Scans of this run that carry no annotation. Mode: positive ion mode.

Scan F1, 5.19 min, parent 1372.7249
# Product m/z, Relative %
130.0500, 6
196.9610, 62
201.0913, 7
243.1054, 7
294.9407, 72
392.9177, 100
394.9266, 4
475.1217, 4
490.8906, 39
490.9875, 6
588.8740, 28
686.8284, 11
686.8770, 11
784.8031, 8

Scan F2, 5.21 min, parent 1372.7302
# Product m/z, Relative %
183.0765, 4
196.0518, 5
196.9611, 49
228.0471, 4
294.9396, 66
295.0498, 4
299.0664, 5
392.9174, 100
490.8830, 37
492.9150, 5
537.0769, 4
588.8686, 34
686.8446, 9
784.7991, 4

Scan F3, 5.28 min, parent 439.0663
# Product m/z, Relative %
110.0663, 6
113.0420, 9
197.0923, 52
198.0863, 15
225.0876, 64
226.0927, 9
243.0969, 100
243.1420, 6
244.1015, 8
267.8912, 6
347.1578, 5
366.6561, 7
418.7698, 8
419.7811, 6

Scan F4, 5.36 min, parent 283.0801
# Product m/z, Relative %
125.0733, 7
139.0847, 8
140.0985, 7
147.1122, 7
149.0155, 7
157.0955, 43
169.9137, 8
185.0901, 100
186.0921, 24
187.1133, 7
241.0800, 11
242.1138, 7
249.8734, 7
267.8881, 18

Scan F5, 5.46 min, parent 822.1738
# Product m/z, Relative %
196.9603, 12
261.0411, 8
325.1120, 22
332.8947, 12
333.6964, 5
350.8983, 37
430.8629, 100
432.8637, 4
448.8730, 14
480.6904, 4
487.1649, 6
528.8433, 13
530.7579, 5
530.8697, 6

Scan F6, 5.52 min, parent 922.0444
# Product m/z, Relative %
196.9643, 50
261.0311, 17
325.1061, 25
326.1160, 17
350.8954, 81
386.0999, 19
430.8627, 100
434.8662, 15
445.8208, 18
448.8743, 28
515.0665, 15
530.8462, 31
547.2943, 14
649.2235, 22

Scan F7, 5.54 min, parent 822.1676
# Product m/z, Relative %
98.9831, 11
163.0555, 11
196.9598, 21
325.1156, 28
331.1868, 6
332.8810, 10
350.8944, 76
428.2578, 7
430.8600, 100
432.2406, 7
448.8767, 10
487.1520, 7
487.1843, 7
528.8400, 12

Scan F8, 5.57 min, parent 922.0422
# Product m/z, Relative %
98.9816, 28
145.0461, 17
163.0564, 24
196.9605, 100
325.1082, 74
350.8982, 71
384.6707, 19
408.0014, 19
430.8756, 74
435.9917, 17
436.8804, 19
481.7236, 16
483.7061, 26
895.4696, 19

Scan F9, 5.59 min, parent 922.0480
# Product m/z, Relative %
98.9805, 17
136.9342, 18
163.0614, 25
196.9611, 27
225.0960, 16
325.1131, 74
332.8599, 25
350.8937, 90
430.8627, 100
433.7388, 22
433.9556, 19
488.1634, 19
566.4911, 17
790.0055, 25

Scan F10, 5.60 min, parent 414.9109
# Product m/z, Relative %
120.9668, 100
127.0850, 17
138.9785, 13
155.0791, 14
171.0712, 9
203.0989, 8
218.9441, 11
254.9537, 11
256.9330, 16
260.1236, 14
314.0885, 11
317.1531, 9
318.9014, 16
336.9058, 20

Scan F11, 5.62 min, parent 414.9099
# Product m/z, Relative %
120.9672, 100
127.0927, 11
138.9725, 12
149.0592, 6
155.0855, 10
156.0817, 8
218.9410, 28
244.1268, 12
254.9439, 7
256.9404, 19
314.0740, 9
318.8937, 13
334.8976, 7
336.9053, 38

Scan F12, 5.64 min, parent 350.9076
# Product m/z, Relative %
100.0486, 11
129.1020, 15
153.0631, 14
154.9406, 32
172.9497, 23
190.9626, 50
192.9985, 12
234.9079, 42
251.1535, 46
252.1588, 16
252.9180, 55
267.1489, 13
268.8958, 15
270.9310, 100

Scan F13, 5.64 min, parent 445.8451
# Product m/z, Relative %
129.1033, 14
152.0611, 12
157.0938, 13
187.1030, 20
249.8714, 45
250.8808, 13
265.8858, 10
267.8825, 66
268.8849, 23
285.8973, 100
288.9023, 9
347.8550, 15
348.8523, 12
365.8582, 19

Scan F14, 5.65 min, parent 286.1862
# Product m/z, Relative %
114.0954, 9
114.1197, 5
129.1054, 9
143.1226, 5
152.0604, 6
159.1121, 14
187.1073, 100
188.1132, 11
249.8763, 16
256.9373, 6
257.1596, 5
267.8891, 23
270.8942, 9
270.9230, 7

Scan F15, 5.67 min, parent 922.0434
# Product m/z, Relative %
98.9866, 22
163.0583, 39
187.1135, 24
196.9680, 24
325.1128, 100
326.1191, 22
332.8836, 37
350.8912, 60
430.8789, 62
432.1663, 30
433.0021, 29
487.1970, 23
531.9578, 22
789.9583, 28

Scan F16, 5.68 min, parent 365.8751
# Product m/z, Relative %
110.0720, 15
152.0543, 31
153.0538, 11
182.0329, 8
229.1525, 15
231.8707, 9
249.8718, 30
267.8870, 18
268.8904, 9
270.9343, 8
281.1534, 32
285.8953, 100
288.8986, 14
347.8488, 12

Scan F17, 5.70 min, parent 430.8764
# Product m/z, Relative %
169.0982, 12
187.0756, 10
187.1024, 14
188.1120, 8
190.9633, 22
214.9597, 8
225.0874, 10
234.9056, 24
240.1398, 9
252.9176, 37
270.9317, 100
288.9373, 15
332.8824, 14
350.8928, 17

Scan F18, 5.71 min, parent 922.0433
# Product m/z, Relative %
97.0278, 78
163.0599, 89
196.9570, 73
242.1146, 47
261.0227, 47
325.1122, 77
371.2116, 73
386.1953, 47
416.8885, 47
430.8214, 67
430.8600, 100
432.9990, 80
532.0069, 48
630.2901, 53

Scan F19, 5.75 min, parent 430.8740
# Product m/z, Relative %
102.0567, 11
127.0487, 13
129.0994, 13
155.0793, 15
187.1094, 23
201.1008, 12
204.1340, 13
234.9109, 59
244.1301, 15
245.1155, 16
252.9194, 48
270.9330, 100
327.0156, 11
335.1331, 11

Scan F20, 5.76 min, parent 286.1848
# Product m/z, Relative %
159.1176, 18
179.0950, 9
187.1074, 100
187.1465, 8
189.1132, 10
197.1288, 10
207.0570, 8
234.9055, 8
238.9241, 10
256.9430, 11
265.8918, 11
267.8791, 32
268.8935, 13
270.9298, 9

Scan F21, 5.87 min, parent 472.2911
# Product m/z, Relative %
129.1022, 16
147.0846, 9
155.0761, 13
156.0920, 8
189.0918, 8
190.0843, 9
195.0789, 56
196.0807, 8
212.1031, 12
228.0947, 10
244.1730, 8
245.1127, 100
246.1090, 13
302.1433, 8

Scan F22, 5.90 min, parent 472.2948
# Product m/z, Relative %
129.1039, 18
155.0762, 10
173.0938, 9
195.0801, 76
199.1135, 12
212.0995, 18
227.1096, 12
244.1713, 10
245.1154, 100
246.1149, 11
247.1244, 10
255.1439, 14
284.1277, 10
302.1328, 12

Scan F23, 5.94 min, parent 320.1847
# Product m/z, Relative %
98.0658, 7
107.0483, 10
136.0763, 14
147.0356, 7
155.0743, 8
175.1115, 9
188.1015, 8
213.1158, 8
216.1047, 20
224.1029, 7
233.1301, 43
258.0685, 7
261.1259, 100
262.1158, 16

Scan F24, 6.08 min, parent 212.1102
# Product m/z, Relative %
116.0745, 8
125.0696, 100
126.0719, 7
130.9283, 8
137.0739, 12
138.1293, 8
152.0552, 9
154.0668, 7
161.0601, 9
174.9340, 8
180.9252, 10
190.9599, 7
195.0753, 45
196.0804, 10

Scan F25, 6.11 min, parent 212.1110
# Product m/z, Relative %
96.0522, 9
123.0557, 8
124.0489, 9
125.0717, 100
126.0767, 9
154.0698, 8
170.0767, 12
175.1224, 8
183.0767, 9
184.9578, 14
186.0592, 8
195.0756, 63
196.9520, 12
202.9560, 11

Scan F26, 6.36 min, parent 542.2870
# Product m/z, Relative %
141.0671, 51
167.0773, 41
204.0738, 46
221.9920, 25
233.1081, 49
276.0513, 25
279.0471, 31
306.0385, 100
307.0633, 36
308.1338, 59
351.1773, 48
417.1341, 65
468.0979, 27
468.2249, 31

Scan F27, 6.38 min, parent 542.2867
# Product m/z, Relative %
152.0821, 15
268.1532, 9
280.0560, 10
306.0353, 18
307.0461, 8
308.1349, 26
319.0820, 8
351.1733, 16
379.1841, 9
397.1828, 10
417.1247, 12
420.1017, 10
439.2400, 8
542.2797, 100

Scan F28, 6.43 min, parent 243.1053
# Product m/z, Relative %
114.0545, 10
129.0664, 6
129.1046, 12
132.0712, 17
141.0671, 31
141.0963, 6
169.0552, 6
176.9778, 13
197.0666, 7
197.0939, 100
198.1029, 11
207.1352, 6
225.0908, 23
226.0954, 10

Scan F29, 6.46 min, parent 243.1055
# Product m/z, Relative %
103.0601, 5
108.0740, 5
113.0353, 6
125.0681, 9
129.1049, 6
130.0903, 5
132.0642, 8
141.0674, 20
151.0880, 7
169.0989, 7
179.0739, 6
197.0936, 100
198.0953, 12
225.0845, 28

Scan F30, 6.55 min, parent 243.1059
# Product m/z, Relative %
109.0404, 3
130.0425, 3
132.0660, 7
141.0622, 10
142.0706, 4
151.0524, 3
151.0821, 4
170.0857, 4
195.0814, 4
197.0289, 4
197.0918, 100
198.0976, 8
225.0883, 38
226.0840, 6

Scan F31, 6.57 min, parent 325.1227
# Product m/z, Relative %
98.0630, 3
98.9847, 68
99.0937, 3
109.8610, 3
116.9896, 3
127.0893, 10
136.9304, 3
155.0822, 100
155.1176, 3
156.0834, 6
160.0379, 3
173.0201, 13
201.1241, 3
240.1174, 3

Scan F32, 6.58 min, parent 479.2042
# Product m/z, Relative %
155.0816, 100
156.0834, 19
172.9530, 7
196.9518, 12
199.0711, 5
205.9246, 6
214.9679, 13
232.9718, 14
250.9730, 6
256.9723, 9
270.0998, 6
298.9898, 8
316.9987, 6
461.0397, 14

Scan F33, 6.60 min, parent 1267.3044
# Product m/z, Relative %
145.0488, 10
163.0591, 14
261.0376, 58
289.0938, 7
325.1150, 100
326.1187, 12
423.0917, 60
424.0962, 10
487.1697, 34
488.1691, 11
521.0698, 9
649.2182, 18
747.2136, 20
845.1678, 6

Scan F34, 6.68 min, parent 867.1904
# Product m/z, Relative %
145.0454, 2
163.0575, 3
261.0444, 4
347.0943, 100
348.0986, 12
349.0956, 2
445.0746, 20
446.0799, 5
461.0353, 3
785.1389, 3

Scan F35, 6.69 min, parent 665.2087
# Product m/z, Relative %
98.9846, 6
132.0590, 7
145.0509, 5
163.0604, 4
197.0952, 7
225.0300, 3
225.0856, 88
226.0966, 11
243.0976, 100
244.1211, 10
261.0525, 6
343.1785, 3
461.0444, 4
622.0306, 12

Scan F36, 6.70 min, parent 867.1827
# Product m/z, Relative %
145.0475, 2
225.0194, 3
261.0409, 6
325.1206, 3
344.0856, 3
347.0981, 100
348.0966, 15
349.1145, 3
445.0762, 24
446.0742, 5
447.0867, 4
461.0514, 2

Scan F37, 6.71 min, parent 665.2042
# Product m/z, Relative %
98.9887, 3
132.0668, 5
145.0520, 7
197.0924, 5
225.0091, 4
225.0879, 100
226.0891, 8
243.1008, 97
244.1100, 12
245.1699, 3
261.0274, 7
539.9885, 3
621.9126, 4
622.0246, 12

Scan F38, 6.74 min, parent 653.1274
# Product m/z, Relative %
98.9830, 23
127.0393, 11
133.0487, 8
145.0505, 36
163.0641, 35
225.0228, 35
261.0394, 100
263.0396, 8
325.1213, 20
326.1281, 7
344.0907, 25
347.0984, 8
461.0386, 26
462.0402, 9

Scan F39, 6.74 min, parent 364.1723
# Product m/z, Relative %
110.0730, 17
115.0415, 6
125.0275, 6
130.0595, 7
135.0118, 6
135.0357, 6
152.0590, 100
153.0394, 12
153.0558, 21
156.0784, 24
181.1043, 42
182.0981, 6
235.1310, 7
301.1620, 5

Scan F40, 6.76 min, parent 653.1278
# Product m/z, Relative %
98.9858, 28
127.0348, 9
133.0457, 7
145.0494, 39
163.0574, 34
225.0168, 24
261.0400, 100
325.1101, 16
344.0872, 16
423.0828, 7
461.0071, 8
461.0468, 13
506.1492, 9
559.0305, 7

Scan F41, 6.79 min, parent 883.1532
# Product m/z, Relative %
98.9788, 7
145.0504, 6
152.0542, 7
261.0437, 17
363.0663, 8
461.0334, 100
462.0387, 15
479.0498, 19
559.0153, 24
559.9909, 6
767.1508, 6
785.1364, 33
786.1216, 7
786.1605, 6

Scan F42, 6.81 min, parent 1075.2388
# Product m/z, Relative %
98.9863, 9
145.0501, 20
163.0629, 28
225.0244, 11
261.0375, 69
325.1116, 100
326.1280, 10
423.0936, 35
424.1193, 11
487.1710, 16
506.6523, 8
559.0148, 8
785.1393, 8
883.1735, 9

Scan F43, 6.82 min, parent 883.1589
# Product m/z, Relative %
163.0580, 6
261.0351, 15
325.1112, 8
363.0560, 7
458.2001, 6
461.0367, 100
462.0252, 20
475.9829, 6
479.0280, 15
479.0653, 10
541.0089, 5
559.0208, 38
767.1250, 6
785.1385, 25

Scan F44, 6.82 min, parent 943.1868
# Product m/z, Relative %
98.9869, 10
145.0529, 29
163.0577, 42
225.0298, 12
261.0397, 100
262.0604, 7
263.0583, 5
325.1140, 66
326.1191, 11
327.1200, 5
347.0927, 10
423.1047, 19
461.0418, 7
487.1877, 11

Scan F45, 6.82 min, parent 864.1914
# Product m/z, Relative %
145.0512, 16
163.0610, 15
225.0166, 9
261.0418, 35
325.1179, 32
344.0573, 8
347.1019, 100
348.0940, 11
423.0909, 15
445.0623, 51
445.0927, 43
446.0718, 10
461.0636, 9
506.1429, 10

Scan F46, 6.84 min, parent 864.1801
# Product m/z, Relative %
145.0483, 7
152.0597, 7
163.0598, 8
261.0366, 35
325.1106, 36
344.0898, 9
347.0970, 100
348.0841, 10
423.0915, 14
445.0743, 63
446.0779, 9
487.1608, 6
506.1359, 11
622.0224, 7

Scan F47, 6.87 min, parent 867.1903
# Product m/z, Relative %
98.9852, 4
127.0361, 2
145.0496, 5
163.0608, 7
261.0464, 4
325.1079, 6
344.0754, 4
347.0958, 100
348.0955, 16
349.0996, 3
445.0758, 14
446.0593, 3
461.0320, 4
785.1516, 2

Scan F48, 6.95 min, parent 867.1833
# Product m/z, Relative %
98.9852, 3
145.0442, 4
163.0609, 4
225.0184, 3
261.0280, 4
261.0509, 5
325.1043, 5
344.0877, 6
347.0898, 100
348.0927, 14
349.0909, 4
445.0704, 16
461.0470, 4
785.1479, 3

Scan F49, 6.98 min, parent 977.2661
# Product m/z, Relative %
98.9853, 8
145.0555, 50
163.0610, 63
261.0385, 100
295.0962, 15
325.1135, 87
326.1203, 10
347.1110, 13
423.0815, 28
461.0298, 10
461.0674, 8
487.1561, 12
506.1681, 9
785.1294, 19

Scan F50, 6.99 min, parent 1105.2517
# Product m/z, Relative %
145.0529, 20
261.0432, 78
325.1115, 100
326.1264, 20
423.0891, 70
487.1711, 41
521.0836, 22
649.2311, 18
747.1381, 16
747.2187, 37
748.2348, 18
845.1807, 15
845.2195, 18
846.1885, 14

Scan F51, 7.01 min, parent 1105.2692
# Product m/z, Relative %
258.1132, 17
261.0325, 64
261.0544, 79
325.1153, 100
423.0899, 76
423.1272, 28
424.1180, 18
487.1602, 42
521.0860, 19
649.1793, 20
649.2429, 18
747.1673, 34
747.2354, 29
845.1943, 21

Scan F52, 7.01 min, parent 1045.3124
# Product m/z, Relative %
145.0461, 23
163.0616, 28
201.0750, 13
201.0911, 15
201.9879, 23
261.0366, 100
325.0621, 11
325.1069, 82
326.1075, 11
423.0948, 47
424.0949, 11
487.1565, 23
622.0179, 83
623.0269, 27

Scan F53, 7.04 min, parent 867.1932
# Product m/z, Relative %
98.9835, 5
145.0507, 6
163.0544, 5
261.0373, 5
325.1139, 7
344.0837, 5
347.0950, 100
348.0957, 11
364.0658, 3
445.0644, 20
461.0318, 5
506.1413, 5
785.1550, 5
786.1505, 3

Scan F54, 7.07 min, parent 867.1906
# Product m/z, Relative %
98.9847, 3
145.0464, 3
163.0599, 5
261.0389, 10
325.1178, 6
344.0932, 7
347.0952, 100
348.0988, 12
349.0976, 4
445.0712, 18
446.0771, 3
461.0376, 4
476.0269, 3
785.1302, 5

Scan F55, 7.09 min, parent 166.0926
# Product m/z, Relative %
103.0136, 6
103.0549, 30
104.0295, 5
116.0584, 4
117.0537, 5
120.0821, 100
121.0822, 17
133.0064, 6
151.0391, 5

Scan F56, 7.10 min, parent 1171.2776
# Product m/z, Relative %
145.0550, 15
201.0983, 15
261.0378, 59
325.1169, 100
326.1103, 21
423.0943, 98
487.1699, 33
488.1835, 21
521.0845, 14
649.2313, 39
650.2276, 14
747.2097, 68
845.1802, 32
879.2516, 16

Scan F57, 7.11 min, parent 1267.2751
# Product m/z, Relative %
261.0389, 51
325.1155, 90
326.1129, 12
423.1017, 100
424.1050, 17
487.1699, 56
488.1886, 13
521.0625, 19
585.1466, 15
649.2321, 41
747.2107, 79
748.2131, 25
845.1864, 43
846.1772, 15

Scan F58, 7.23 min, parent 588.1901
# Product m/z, Relative %
98.9648, 11
120.0764, 90
121.0676, 9
127.0304, 10
131.0449, 12
145.0389, 11
162.0852, 8
163.0706, 12
166.0786, 100
167.0913, 15
168.0705, 8
261.0567, 13
310.1482, 10
558.0136, 9

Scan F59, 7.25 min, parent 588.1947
# Product m/z, Relative %
98.9839, 5
119.0140, 4
120.0806, 95
121.0841, 12
130.0858, 5
149.0571, 16
166.0409, 5
166.0861, 100
167.0858, 13
191.0705, 6
229.9325, 5
261.0400, 6
558.0046, 13
586.0453, 10

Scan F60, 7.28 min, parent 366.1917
# Product m/z, Relative %
110.0363, 5
110.0746, 31
120.0680, 4
120.0896, 10
135.0312, 4
135.0445, 4
152.0587, 100
153.0438, 7
153.0648, 9
156.0788, 28
183.1079, 11
184.1177, 8
221.1145, 4
237.1284, 4

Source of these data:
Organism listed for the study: Colostethus panamansis
Acquired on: maXis
Medium: R2A broth
Setting: ventral skin
Extract: ethyl acetate
Data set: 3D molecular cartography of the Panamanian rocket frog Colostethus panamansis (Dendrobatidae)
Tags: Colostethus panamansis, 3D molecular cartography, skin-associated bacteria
